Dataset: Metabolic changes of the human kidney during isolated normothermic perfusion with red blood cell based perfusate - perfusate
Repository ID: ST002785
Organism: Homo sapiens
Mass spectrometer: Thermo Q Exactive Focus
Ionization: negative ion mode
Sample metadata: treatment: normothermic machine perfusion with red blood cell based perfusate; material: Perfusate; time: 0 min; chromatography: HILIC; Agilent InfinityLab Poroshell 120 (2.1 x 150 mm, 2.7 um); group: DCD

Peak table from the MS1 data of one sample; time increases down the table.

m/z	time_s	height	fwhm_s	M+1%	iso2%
76.970	1207	1.3e5	2	-	-
248.989	1207	4.0e4	55	-	-
119.001	1207	3.0e4	8	-	-
125.900	1208	4.4e4	9	-	-
151.026	1211	1.2e5	210	-	-
210.932	1211	1.1e5	131	-	-
119.069	1211	3.7e4	16	-	-
96.977	1212	1.4e5	4	-	-
76.970	1212	1.3e5	6	-	-
237.950	1212	1.2e5	98	-	-
368.081	1213	1.2e5	151	-	-
96.977	1216	1.3e5	2	-	-
125.900	1218	3.6e4	9	-	-
220.971	1218	6.4e4	93	-	-
96.977	1219	1.4e5	4	-	-
555.154	1220	2.2e5	149	-	-
304.079	1220	5.0e4	97	-	-
244.961	1221	7.4e4	218	-	-
214.022	1221	3.7e4	97	-	-
119.000	1221	3.5e4	11	-	-
577.136	1221	3.4e4	120	25	-
96.977	1222	1.4e5	2	-	-
143.916	1222	9.8e4	223	-	-
96.977	1223	1.4e5	2	-	-
76.970	1224	1.5e5	11	-	-
125.900	1225	3.7e4	6	-	-
96.977	1225	1.4e5	2	-	-
119.070	1225	3.2e4	34	-	-
557.150	1228	4.0e4	138	-	-
119.000	1228	3.4e4	19	-	-
125.900	1228	3.2e4	4	-	-
208.935	1229	2.6e5	133	-	-
96.977	1229	1.5e5	3	-	-
236.953	1229	9.8e4	103	-	-
209.934	1229	3.0e4	91	-	-
125.900	1231	3.1e4	2	-	-
153.992	1232	4.1e4	232	-	-
232.925	1232	3.8e4	125	-	-
96.977	1232	1.4e5	4	-	-
76.970	1232	1.4e5	8	-	-
